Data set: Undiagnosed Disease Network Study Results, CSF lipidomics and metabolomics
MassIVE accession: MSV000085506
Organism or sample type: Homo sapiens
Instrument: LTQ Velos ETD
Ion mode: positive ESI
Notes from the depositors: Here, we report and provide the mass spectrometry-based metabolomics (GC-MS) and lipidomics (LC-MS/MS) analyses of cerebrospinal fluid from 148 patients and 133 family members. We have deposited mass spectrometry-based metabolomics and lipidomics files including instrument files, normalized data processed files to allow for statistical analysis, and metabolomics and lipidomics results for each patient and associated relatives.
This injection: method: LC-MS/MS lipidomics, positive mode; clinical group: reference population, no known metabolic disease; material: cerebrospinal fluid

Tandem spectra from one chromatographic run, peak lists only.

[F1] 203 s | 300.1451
300.147 : 10000, 282.178 : 2026, 283.141 : 1805, 268.317 : 820, 269.321 : 573
240.122 : 364, 258.229 : 322, 256.313 : 256, 254.143 : 248, 265.193 : 226
264.202 : 224, 239.187 : 217, 212.170 : 203, 241.168 : 194

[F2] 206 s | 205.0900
149.149 : 10000, 187.187 : 8013, 177.112 : 4744, 163.172 : 4312, 147.169 : 3005
145.155 : 2457, 135.179 : 1686, 159.149 : 1569, 133.165 : 1350, 130.965 : 695
99.106 : 685, 162.158 : 564, 57.070 : 542, 109.116 : 425

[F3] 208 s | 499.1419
443.079 : 10000, 245.094 : 3447, 387.017 : 3208, 189.032 : 2529, 198.993 : 2091
499.142 : 812, 361.236 : 251, 213.008 : 150

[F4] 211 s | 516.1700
499.182 : 10000, 498.389 : 1207, 481.154 : 775, 457.194 : 487, 510.806 : 392
431.348 : 318, 401.453 : 268, 500.092 : 267, 428.005 : 259, 440.253 : 247
507.448 : 244, 463.134 : 212, 439.331 : 204, 458.270 : 198

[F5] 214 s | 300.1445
283.203 : 10000, 282.196 : 7839, 268.260 : 3009, 254.221 : 1139, 264.171 : 972
265.181 : 933, 272.177 : 717, 240.297 : 706, 241.112 : 588, 212.084 : 588
237.134 : 540, 241.886 : 489, 210.181 : 475, 239.192 : 463

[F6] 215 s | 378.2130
322.032 : 10000, 97.064 : 7502, 123.081 : 6120, 117.010 : 5923, 115.076 : 5874
360.114 : 5587, 101.060 : 5375, 251.166 : 5271, 289.918 : 5138, 360.195 : 5064
141.091 : 5044, 193.127 : 4112, 153.931 : 4038, 214.112 : 4005

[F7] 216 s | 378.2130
360.214 : 10000, 361.219 : 7297, 318.177 : 3792, 141.182 : 2344, 340.246 : 1957
115.113 : 1934, 342.378 : 1873, 99.015 : 1739, 343.318 : 1719, 335.393 : 1537
251.188 : 1481, 322.012 : 1474, 142.079 : 1360, 248.187 : 1343

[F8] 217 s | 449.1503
393.084 : 10000, 337.025 : 6224, 260.993 : 2960, 393.123 : 1943, 392.111 : 1609
269.132 : 409, 391.107 : 300, 178.982 : 249, 353.193 : 244, 335.046 : 239
123.081 : 238, 115.075 : 217, 144.058 : 198, 373.086 : 197

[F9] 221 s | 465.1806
433.104 : 10000, 387.151 : 6460, 409.069 : 4187, 331.092 : 435, 465.180 : 390
408.113 : 358, 377.096 : 234, 447.225 : 191, 387.866 : 182, 409.679 : 116
433.986 : 110

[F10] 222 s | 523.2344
465.147 : 10000, 505.238 : 6058, 463.095 : 5014, 506.236 : 4569, 514.578 : 1431
491.299 : 1267, 393.242 : 966, 479.137 : 872, 467.175 : 806, 504.234 : 789
435.220 : 755, 486.741 : 752, 464.129 : 665, 425.185 : 563

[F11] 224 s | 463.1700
407.103 : 10000, 463.169 : 5830, 351.040 : 1727, 275.009 : 1388, 147.117 : 111
177.032 : 101

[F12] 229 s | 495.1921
439.093 : 10000, 369.120 : 1458, 440.033 : 622, 477.183 : 274, 313.172 : 158
435.172 : 132, 195.056 : 121, 382.974 : 112

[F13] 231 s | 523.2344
465.135 : 10000, 463.243 : 4914, 505.070 : 3568, 506.142 : 2574, 514.910 : 1138
487.167 : 1103, 409.154 : 1013, 461.243 : 789, 403.278 : 755, 449.149 : 580
491.355 : 511, 479.084 : 474, 335.157 : 473, 337.093 : 444

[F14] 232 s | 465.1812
433.111 : 10000, 387.145 : 6235, 409.111 : 3616, 331.110 : 411, 408.165 : 311
377.148 : 242, 447.210 : 166, 387.771 : 155, 407.255 : 108, 369.240 : 102

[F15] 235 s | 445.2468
428.250 : 10000, 427.228 : 8447, 429.087 : 5264, 385.160 : 3167, 271.294 : 2744
409.313 : 2029, 313.227 : 1465, 399.375 : 1459, 387.266 : 1293, 371.205 : 1046
410.214 : 1027, 209.035 : 931, 426.330 : 807, 413.456 : 767

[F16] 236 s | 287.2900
147.036 : 10000, 269.126 : 1325, 128.039 : 1316, 104.054 : 1070, 159.205 : 426
227.175 : 322, 259.176 : 287, 245.294 : 251, 251.121 : 220, 270.161 : 205
179.195 : 196, 177.014 : 195, 241.178 : 191, 201.055 : 184

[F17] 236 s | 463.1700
463.172 : 10000, 407.103 : 7490, 351.040 : 1504, 275.009 : 1278, 147.117 : 104
177.031 : 82

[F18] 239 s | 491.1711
449.137 : 10000, 435.088 : 2725, 393.056 : 1829, 474.138 : 249, 449.807 : 239
473.290 : 224, 353.275 : 147, 447.750 : 125, 435.812 : 108

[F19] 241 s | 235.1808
86.118 : 10000, 217.164 : 1321, 179.134 : 220, 189.138 : 218, 177.092 : 194
175.182 : 154, 207.094 : 113

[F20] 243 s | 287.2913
147.007 : 10000, 128.055 : 1218, 104.038 : 1100, 269.108 : 375, 105.047 : 195
148.043 : 128

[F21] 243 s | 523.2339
465.117 : 10000, 506.134 : 5268, 505.278 : 2655, 462.983 : 2624, 479.007 : 708
367.269 : 521, 487.375 : 479, 445.443 : 463, 261.059 : 398, 435.193 : 326
323.216 : 315, 491.292 : 301, 335.138 : 299, 461.311 : 297

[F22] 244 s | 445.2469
428.330 : 10000, 427.251 : 3447, 429.215 : 620, 385.184 : 291, 387.228 : 213
409.289 : 185, 357.348 : 147, 271.212 : 123, 371.258 : 118, 313.146 : 117
317.276 : 114, 413.115 : 111, 347.153 : 107, 433.982 : 102

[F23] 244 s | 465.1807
433.143 : 10000, 387.196 : 6279, 409.140 : 3826, 408.255 : 431, 331.158 : 380
433.790 : 296, 377.091 : 217, 387.819 : 135

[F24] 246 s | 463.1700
407.103 : 10000, 463.166 : 3220, 351.040 : 2058, 275.009 : 1375, 147.117 : 126
177.031 : 107

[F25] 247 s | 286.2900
147.079 : 10000, 128.065 : 1279, 104.059 : 1102, 146.076 : 649, 268.336 : 257
201.109 : 123, 269.296 : 113, 130.010 : 102, 105.144 : 101

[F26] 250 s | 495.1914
439.093 : 10000, 369.172 : 1381, 439.755 : 425, 313.118 : 186, 195.038 : 123
477.368 : 120, 382.988 : 110

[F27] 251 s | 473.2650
467.416 : 10000, 425.457 : 2507, 455.134 : 2347, 413.111 : 865, 456.191 : 703
409.163 : 534, 468.342 : 422, 429.145 : 380, 343.243 : 368, 415.101 : 358
461.792 : 347, 373.366 : 313, 417.241 : 294, 341.273 : 271

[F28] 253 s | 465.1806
433.149 : 10000, 387.182 : 6328, 409.120 : 4749, 331.136 : 425, 408.303 : 370
433.790 : 269, 377.089 : 253, 387.835 : 122, 409.809 : 109, 369.204 : 104

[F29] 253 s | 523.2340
465.178 : 10000, 463.203 : 1708, 505.274 : 1472, 506.263 : 963, 467.161 : 662
461.386 : 361, 503.989 : 359, 435.223 : 272, 447.381 : 261, 321.205 : 242
217.114 : 218, 165.043 : 201, 403.405 : 197, 351.212 : 187

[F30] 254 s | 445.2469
427.362 : 10000, 429.184 : 9454, 428.229 : 6621, 387.213 : 4504, 437.006 : 4385
426.674 : 3110, 384.998 : 2648, 313.170 : 2470, 401.142 : 2464, 325.111 : 2391
331.036 : 2005, 253.271 : 1831, 409.277 : 1543, 289.216 : 1488

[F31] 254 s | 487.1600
439.954 : 10000, 482.079 : 7340, 469.367 : 7208, 431.239 : 4225, 455.098 : 3624
427.280 : 2925

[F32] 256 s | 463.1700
407.103 : 10000, 463.166 : 2747, 351.040 : 2131, 275.009 : 1221, 147.117 : 114
177.031 : 114

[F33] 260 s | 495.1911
439.126 : 10000, 369.172 : 1346, 439.858 : 316, 313.109 : 184, 195.045 : 118
383.151 : 106

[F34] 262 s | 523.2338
465.170 : 10000, 463.165 : 1971, 505.310 : 437, 506.314 : 269, 479.331 : 224
491.362 : 209, 407.241 : 190, 234.158 : 186, 488.119 : 164, 493.157 : 156
470.929 : 134, 381.119 : 132, 279.344 : 130, 446.977 : 126

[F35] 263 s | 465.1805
433.137 : 10000, 387.196 : 6475, 409.155 : 2944, 408.191 : 607, 331.175 : 382
433.748 : 269, 377.137 : 261, 387.837 : 152, 407.183 : 126, 369.225 : 112

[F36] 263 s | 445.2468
436.699 : 10000, 427.387 : 8943, 429.011 : 8067, 428.247 : 3333, 385.364 : 3083
413.238 : 2547, 329.212 : 2390, 388.033 : 2209, 227.235 : 2020, 313.338 : 1989
363.142 : 1947, 347.421 : 1828, 397.224 : 1647, 331.323 : 1478

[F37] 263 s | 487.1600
440.041 : 10000, 482.042 : 6963, 469.354 : 2579

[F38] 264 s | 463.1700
407.103 : 10000, 463.166 : 2520, 351.040 : 1808, 275.009 : 876

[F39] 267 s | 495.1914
439.108 : 10000, 369.157 : 1342, 440.113 : 191, 313.118 : 170, 383.070 : 144
195.014 : 138

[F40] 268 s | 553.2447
495.192 : 10000, 439.129 : 3066, 369.180 : 1281, 228.285 : 702, 365.746 : 629
175.112 : 610, 419.837 : 601, 90.058 : 588, 503.464 : 588, 101.939 : 496
254.879 : 492

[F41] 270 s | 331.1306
275.031 : 10000, 175.012 : 7275, 231.085 : 4050, 83.061 : 1090, 227.037 : 1074
180.994 : 641, 313.227 : 623, 101.112 : 564, 271.101 : 208, 301.216 : 172
303.240 : 161, 299.219 : 134, 99.120 : 115, 314.088 : 110

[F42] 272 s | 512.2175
495.267 : 10000, 494.355 : 1377, 467.380 : 1367, 503.595 : 699, 469.492 : 496
454.290 : 430, 477.297 : 415, 458.921 : 393, 456.227 : 385, 466.504 : 378
438.225 : 335, 452.257 : 305, 449.317 : 304, 476.334 : 293

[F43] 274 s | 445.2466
429.119 : 10000, 428.256 : 9982, 427.276 : 4785, 387.295 : 3460, 369.317 : 2962
347.310 : 2802, 209.129 : 2220, 409.109 : 2012, 357.334 : 1991, 214.849 : 1850
402.038 : 1832, 157.937 : 1821, 187.966 : 1696, 271.130 : 1688

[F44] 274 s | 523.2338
465.133 : 10000, 505.213 : 5844, 463.210 : 4932, 485.249 : 2078, 506.081 : 1195
423.253 : 1151, 487.205 : 1134, 419.105 : 825, 493.191 : 807, 360.163 : 781
517.294 : 727, 393.211 : 699, 470.304 : 693, 293.321 : 659

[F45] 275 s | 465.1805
433.152 : 10000, 387.188 : 6421, 409.144 : 2991, 447.218 : 505, 331.205 : 406
377.168 : 287, 369.263 : 162, 448.153 : 131, 408.264 : 114, 388.066 : 103

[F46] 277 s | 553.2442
495.143 : 10000, 544.666 : 1359, 535.156 : 1038, 493.295 : 1018, 509.135 : 413
409.178 : 384, 536.084 : 330, 547.255 : 322, 425.126 : 280, 545.344 : 255
481.907 : 239, 533.716 : 217, 388.313 : 212, 494.118 : 197

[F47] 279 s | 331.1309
275.086 : 10000, 175.027 : 6538, 231.065 : 4346, 83.109 : 928, 227.043 : 901
181.083 : 602, 313.201 : 591, 101.114 : 469, 271.312 : 144, 301.152 : 140

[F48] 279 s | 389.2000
333.136 : 10000, 332.135 : 3296, 389.199 : 3081, 331.130 : 345, 277.073 : 323
175.016 : 255, 276.072 : 219, 177.020 : 215, 233.084 : 187, 232.081 : 182
176.019 : 167, 231.079 : 111

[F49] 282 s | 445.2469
437.008 : 10000, 429.159 : 9346, 427.366 : 8604, 385.129 : 3567, 335.204 : 3420
428.331 : 3298, 165.129 : 3228, 413.434 : 2981, 387.270 : 2734, 347.192 : 2505
307.314 : 2471, 167.184 : 2355, 416.386 : 2334, 409.316 : 2279

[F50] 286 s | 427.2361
409.146 : 10000, 315.227 : 9868, 367.212 : 6035, 410.192 : 4639, 269.232 : 3931
185.112 : 3640, 297.232 : 3555, 203.205 : 1792, 339.213 : 1642, 295.263 : 1367
391.291 : 1261, 381.358 : 1242, 239.146 : 1152, 237.142 : 1078

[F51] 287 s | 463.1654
407.073 : 10000, 445.271 : 3503, 274.983 : 1105, 457.460 : 1035, 403.066 : 961
351.128 : 706, 444.404 : 647, 446.193 : 603, 405.234 : 596, 252.942 : 511
427.322 : 411, 454.833 : 348, 408.111 : 333, 418.891 : 319

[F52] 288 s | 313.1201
256.993 : 10000, 83.098 : 6182, 175.007 : 2668, 295.190 : 1733, 227.046 : 748
231.129 : 367, 271.255 : 343, 267.131 : 325, 225.123 : 314, 253.147 : 310
239.169 : 274, 277.235 : 259, 283.145 : 220, 294.254 : 208

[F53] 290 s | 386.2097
369.213 : 10000, 368.099 : 1951, 351.104 : 684, 354.213 : 625, 313.216 : 583
314.252 : 532, 326.194 : 434, 350.184 : 385, 327.032 : 291, 355.373 : 274
255.242 : 269, 327.838 : 254, 341.257 : 228, 329.167 : 213

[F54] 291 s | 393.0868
336.980 : 10000, 375.253 : 677, 333.115 : 255, 337.763 : 147, 357.269 : 127
351.092 : 113, 335.300 : 103

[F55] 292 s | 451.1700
395.102 : 10000, 451.164 : 7397, 331.131 : 6807, 387.194 : 6431, 433.155 : 5508
377.092 : 3047, 339.040 : 1063, 165.032 : 1043, 369.183 : 645, 231.079 : 478
321.030 : 353, 260.993 : 331, 313.121 : 283, 175.016 : 243

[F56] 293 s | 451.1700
395.115 : 10000, 387.185 : 5425, 433.164 : 4861, 394.125 : 869, 331.169 : 444
377.224 : 224, 393.104 : 203, 391.113 : 184, 434.059 : 171, 339.052 : 171
395.961 : 152, 387.875 : 111, 415.389 : 105

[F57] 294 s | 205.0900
149.094 : 10000, 187.150 : 6104, 163.213 : 4255, 177.180 : 2869, 159.142 : 2494
145.072 : 1399, 135.171 : 1074, 121.044 : 910, 109.141 : 762, 169.000 : 592
201.253 : 439, 133.106 : 285, 147.178 : 276, 111.122 : 231

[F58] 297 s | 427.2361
409.177 : 10000, 315.246 : 7979, 269.247 : 5376, 410.208 : 5181, 185.103 : 4065
367.147 : 3694, 297.116 : 2964, 369.227 : 2815, 395.228 : 1847, 203.069 : 1807
381.282 : 1763, 391.236 : 1699, 339.112 : 1587, 237.098 : 1335

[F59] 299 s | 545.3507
489.205 : 10000, 527.160 : 4829, 528.183 : 2750, 485.160 : 2620, 487.133 : 2393
510.316 : 1378, 457.211 : 1279, 503.215 : 1184, 513.324 : 1032, 469.306 : 896
385.210 : 841, 501.283 : 802, 459.104 : 759, 509.296 : 758

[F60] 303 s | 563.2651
507.137 : 10000, 545.196 : 2834, 503.129 : 1571, 505.258 : 1398, 518.722 : 620
546.293 : 538, 506.144 : 511, 501.344 : 479, 371.271 : 365, 461.306 : 363
465.178 : 343, 504.376 : 334, 487.259 : 324, 533.378 : 314

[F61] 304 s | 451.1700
331.132 : 10000, 395.103 : 8721, 387.195 : 5518, 433.155 : 5127, 377.093 : 4138
451.165 : 4026, 165.032 : 1482, 339.040 : 1236, 369.184 : 773, 231.079 : 674
321.030 : 671, 175.016 : 560, 313.121 : 471, 260.993 : 436

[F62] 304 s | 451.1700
395.063 : 10000, 387.170 : 5996, 433.096 : 4844, 394.118 : 1493, 331.116 : 474
451.166 : 354, 393.127 : 336, 377.065 : 205, 433.707 : 172, 339.006 : 159

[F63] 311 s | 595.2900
481.176 : 10000, 539.229 : 3503, 425.113 : 953, 595.291 : 603, 409.107 : 200
213.055 : 178

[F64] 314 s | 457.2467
213.009 : 10000, 156.139 : 5601, 457.250 : 1351, 157.142 : 918, 401.033 : 787
325.162 : 496, 98.097 : 420, 123.041 : 308, 177.032 : 289, 189.032 : 262
295.154 : 237, 253.143 : 231, 123.080 : 207, 166.031 : 203

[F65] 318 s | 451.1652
395.052 : 10000, 433.169 : 1305, 387.120 : 1301, 442.841 : 184, 391.183 : 137
331.099 : 115

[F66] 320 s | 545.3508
536.594 : 10000, 419.239 : 4470, 485.281 : 2898, 489.101 : 2712, 527.098 : 2389
245.142 : 1818, 487.208 : 1791, 261.017 : 1558, 371.243 : 1466, 513.445 : 1416
415.294 : 1344, 283.188 : 1327, 335.281 : 1053, 501.170 : 962

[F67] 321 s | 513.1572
213.009 : 10000, 457.096 : 6958, 401.033 : 1344, 513.158 : 901, 245.095 : 656
189.032 : 444, 177.032 : 435, 213.057 : 154, 331.087 : 152, 259.110 : 140
213.044 : 125

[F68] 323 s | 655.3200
599.255 : 10000, 543.192 : 5718, 655.317 : 5693, 369.184 : 2456, 313.121 : 1021
487.129 : 443, 283.110 : 386, 181.027 : 216, 339.173 : 130, 517.372 : 106

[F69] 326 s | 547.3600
530.379 : 10000, 529.338 : 9845, 487.294 : 5322, 489.279 : 1813, 488.335 : 1717
538.473 : 1689, 515.441 : 1311, 459.361 : 1214, 417.219 : 1193, 503.271 : 1066
471.377 : 773, 371.232 : 772, 475.652 : 766, 269.221 : 759

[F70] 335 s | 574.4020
556.447 : 10000, 557.477 : 8634, 539.379 : 4799, 514.233 : 3134, 497.300 : 2657
488.661 : 2239, 471.265 : 2050, 516.303 : 1823, 542.436 : 1725, 538.365 : 1719
515.151 : 1698, 486.337 : 1531, 565.203 : 1444, 555.286 : 1411

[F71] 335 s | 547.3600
530.381 : 10000, 529.398 : 8812, 487.241 : 7248, 538.265 : 4295, 528.731 : 1620
475.070 : 1350, 538.919 : 1278, 488.369 : 1157, 489.380 : 1110, 491.238 : 673
459.109 : 578, 503.340 : 532, 511.186 : 522, 417.372 : 493

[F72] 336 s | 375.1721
319.110 : 10000, 375.173 : 6172, 263.048 : 4971

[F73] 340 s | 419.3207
209.111 : 10000, 401.305 : 2681, 400.336 : 1765, 191.081 : 1406, 192.100 : 1243
208.153 : 1030, 373.312 : 959, 372.342 : 651, 163.109 : 571, 162.137 : 262
190.133 : 194, 399.321 : 124, 371.455 : 117

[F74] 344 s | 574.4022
556.328 : 10000, 557.407 : 7495, 539.306 : 2250, 520.909 : 1509, 488.202 : 906
529.426 : 879, 565.587 : 850, 311.179 : 772, 497.141 : 737, 384.266 : 697
487.282 : 593, 484.311 : 591, 548.399 : 520, 427.258 : 511

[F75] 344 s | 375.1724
319.110 : 10000, 375.173 : 5938, 263.048 : 4766

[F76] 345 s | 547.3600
538.207 : 10000, 538.896 : 3293, 530.312 : 1672, 529.379 : 1527, 487.417 : 1171
475.030 : 1104, 488.302 : 282, 475.878 : 191, 309.022 : 141, 511.408 : 120
512.327 : 118, 489.340 : 114, 485.478 : 112, 515.268 : 109

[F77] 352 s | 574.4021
556.405 : 10000, 557.366 : 6764, 539.295 : 3784, 451.340 : 3674, 452.327 : 3249
514.219 : 2342, 497.332 : 2188, 565.631 : 1797, 515.159 : 1718, 511.220 : 1448
488.271 : 1409, 542.374 : 1360, 420.419 : 1358, 568.229 : 1275

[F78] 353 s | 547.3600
538.193 : 10000, 530.322 : 4376, 529.344 : 4051, 538.846 : 2594, 487.199 : 2592
475.061 : 1388, 489.155 : 523, 475.858 : 472, 488.235 : 418, 511.122 : 325
459.292 : 258, 431.156 : 237, 528.394 : 227, 411.140 : 176

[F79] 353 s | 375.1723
319.110 : 10000, 375.173 : 6011, 263.048 : 4829

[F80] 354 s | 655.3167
599.255 : 10000, 543.192 : 9829, 369.184 : 4263, 655.318 : 3459, 313.121 : 2413
487.130 : 1129, 283.110 : 903, 181.027 : 760, 231.078 : 289, 227.047 : 241
175.016 : 209, 331.131 : 185, 339.173 : 135, 257.058 : 132

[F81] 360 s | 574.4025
481.500 : 10000, 539.233 : 7795, 557.333 : 5777, 556.343 : 3333, 497.267 : 2703
516.390 : 2506, 488.329 : 2173, 480.694 : 2071, 487.327 : 2029, 420.417 : 1622
482.314 : 1568, 535.849 : 1539, 521.436 : 1509, 565.332 : 1395

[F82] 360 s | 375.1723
319.110 : 10000, 375.173 : 5786, 263.048 : 4685

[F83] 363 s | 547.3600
530.422 : 10000, 487.240 : 9433, 529.235 : 6269, 488.291 : 2805, 538.172 : 2366
538.904 : 1417, 489.304 : 1091, 459.255 : 625, 511.259 : 597, 501.393 : 586
493.553 : 481, 491.121 : 456, 462.375 : 429, 371.258 : 395

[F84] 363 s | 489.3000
433.245 : 10000, 472.326 : 7842, 471.348 : 4089, 432.286 : 3538, 377.178 : 879
376.186 : 559, 431.407 : 444, 433.847 : 300, 375.123 : 104, 429.289 : 101

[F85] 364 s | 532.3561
487.288 : 10000, 515.405 : 5239, 431.235 : 2206, 514.762 : 458, 488.051 : 269
375.134 : 128, 516.281 : 105

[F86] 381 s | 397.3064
379.244 : 10000, 337.156 : 3912, 271.132 : 2576, 351.123 : 2022, 309.180 : 1814
339.213 : 1802, 267.078 : 1467, 380.334 : 1347, 361.267 : 1284, 297.087 : 1011
209.158 : 979, 237.119 : 816, 295.078 : 743, 335.239 : 735

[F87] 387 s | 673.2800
617.221 : 10000, 561.159 : 7979, 673.284 : 3647, 387.150 : 1534, 505.095 : 1123
331.087 : 706, 198.993 : 242

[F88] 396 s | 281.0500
263.212 : 10000, 221.074 : 1918, 245.239 : 1615, 207.023 : 1512, 235.233 : 1149
123.135 : 1129, 206.199 : 1102, 168.098 : 1090, 223.195 : 772, 253.242 : 734
266.882 : 706, 239.259 : 651, 249.148 : 537, 225.201 : 534

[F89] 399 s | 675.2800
563.156 : 10000, 619.219 : 6899, 507.093 : 2158, 389.147 : 1787, 333.084 : 1510
562.162 : 1331, 675.283 : 1327, 618.224 : 815, 200.990 : 506, 561.159 : 336
506.100 : 336, 388.153 : 283, 332.090 : 215, 331.087 : 199

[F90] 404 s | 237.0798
219.122 : 10000, 104.058 : 1914, 179.165 : 1368, 191.084 : 1351, 177.135 : 1338
209.146 : 1176, 195.098 : 864, 201.099 : 753, 109.071 : 663, 123.138 : 575
205.153 : 382, 220.086 : 351, 151.130 : 345, 181.153 : 340

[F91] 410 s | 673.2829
561.159 : 10000, 617.221 : 6895, 505.096 : 2351, 387.150 : 2089, 331.087 : 1818
673.284 : 1327, 198.993 : 664, 562.162 : 609, 618.226 : 479, 449.034 : 177
349.098 : 175, 275.024 : 164, 239.048 : 147, 506.098 : 111
